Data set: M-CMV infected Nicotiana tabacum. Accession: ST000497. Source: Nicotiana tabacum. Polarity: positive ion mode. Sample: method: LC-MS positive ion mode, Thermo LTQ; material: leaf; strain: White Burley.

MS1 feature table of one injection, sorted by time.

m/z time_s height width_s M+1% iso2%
318.5 287 1.3e5 2 21 -
479.4 287 6.4e4 2 33 -
288.4 288 8.0e4 5 26 -
346.2 289 2.2e6 2 21 3
351.4 289 8.3e5 2 17 3
345.6 289 3.5e5 2 - -
213.1 289 1.1e5 2 - -
230.4 289 1.1e5 2 22 -
293.2 289 9.6e4 2 28 -
701.4 289 6.1e4 1 39 -
679.2 290 3.4e5 1 - -
158.1 290 1.2e5 2 - -
311.2 290 9.6e4 2 20 -
227.2 290 6.5e4 2 - -
310.2 290 1.5e5 2 - -
315.3 290 1.0e5 2 19 -
95.8 291 2.0e5 2 - -
186.2 291 4.5e5 2 17 -
244.2 291 3.9e5 2 27 4
288.4 291 3.2e5 2 19 11
266.3 291 1.3e5 2 29 -
240.2 291 7.5e4 2 23 -
228.3 293 3.6e5 2 14 -
282.3 293 2.0e5 2 20 -
288.4 294 6.2e5 2 21 3
92.9 294 7.5e4 99 - -
95.5 295 1.2e5 3 - -
304.2 295 8.6e4 8 - -
96.2 295 3.6e5 6 - -
287.2 295 2.2e5 2 - -
345.4 295 1.7e5 2 - -
244.3 296 1.0e5 2 - -
393.4 296 2.7e5 3 25 9
303.4 296 7.3e4 3 - -
388.1 296 6.5e4 3 31 22
291.3 297 1.8e5 2 24 -
348.2 297 8.7e5 2 19 4
353.4 297 3.6e5 2 20 -
405.2 297 1.3e5 2 21 -
409.3 297 1.1e5 2 26 12
213.1 297 7.3e4 2 - -
225.3 298 2.7e5 2 20 15
371.3 298 8.1e4 2 - -
302.4 298 8.4e4 2 - -
887.8 299 6.9e4 3 57 30
507.5 300 1.6e5 2 19 7
502.2 300 1.6e5 2 24 10
183.1 300 9.1e4 2 - -
316.5 301 2.8e5 3 23 -
318.5 302 1.3e5 3 24 10
287.3 302 1.3e5 3 - -
356.2 302 1.3e5 3 22 -
345.4 302 1.2e5 3 - -
361.4 302 1.5e5 3 30 12
311.2 303 2.0e5 2 - -
483.3 303 1.0e5 2 32 10
330.4 303 9.0e4 2 - -
478.4 303 8.1e4 2 32 -
328.3 304 1.1e5 3 - -
643.5 304 1.0e5 2 29 -
333.4 304 8.2e4 3 22 -
840.7 304 6.3e4 2 45 18
631.5 305 4.4e5 2 28 7
626.2 305 3.0e5 2 33 7
275.2 305 1.4e5 2 24 16
625.6 305 6.2e4 2 - -
96.0 307 2.5e5 6 - -
332.1 307 3.1e5 1 22 6
337.3 307 1.8e5 2 - -
294.2 308 6.3e4 3 - -
432.2 308 1.6e6 2 28 6
437.4 308 3.9e5 2 27 5
431.6 308 2.0e5 2 - -
652.2 308 1.9e5 2 32 -
657.4 308 1.7e5 3 39 -
673.4 308 1.0e5 2 35 -
248.1 308 7.4e4 2 - -
303.3 309 2.4e5 2 - -
343.4 309 2.0e5 2 30 -
305.3 309 1.2e5 3 30 -
338.2 309 1.2e5 3 - -
612.3 309 1.4e5 2 28 10
617.5 309 9.2e4 2 32 -
640.2 310 1.8e6 2 26 7
645.5 310 1.6e6 2 31 8
713.1 310 7.5e4 2 28 -
95.9 311 2.0e5 3 - -
345.4 311 1.8e5 2 - -
287.2 311 1.6e5 2 - -
591.5 312 3.0e5 2 39 11
687.5 313 4.2e5 2 33 10
682.3 313 1.4e5 2 - -
244.2 313 8.5e4 2 - -
654.2 313 1.7e6 2 31 7
659.5 313 1.3e6 2 32 9
727.2 314 8.7e4 2 34 -
322.6 314 1.1e5 2 - -
324.5 315 8.3e6 2 25 3
323.6 315 2.0e6 2 - -
346.5 315 1.3e6 2 26 3
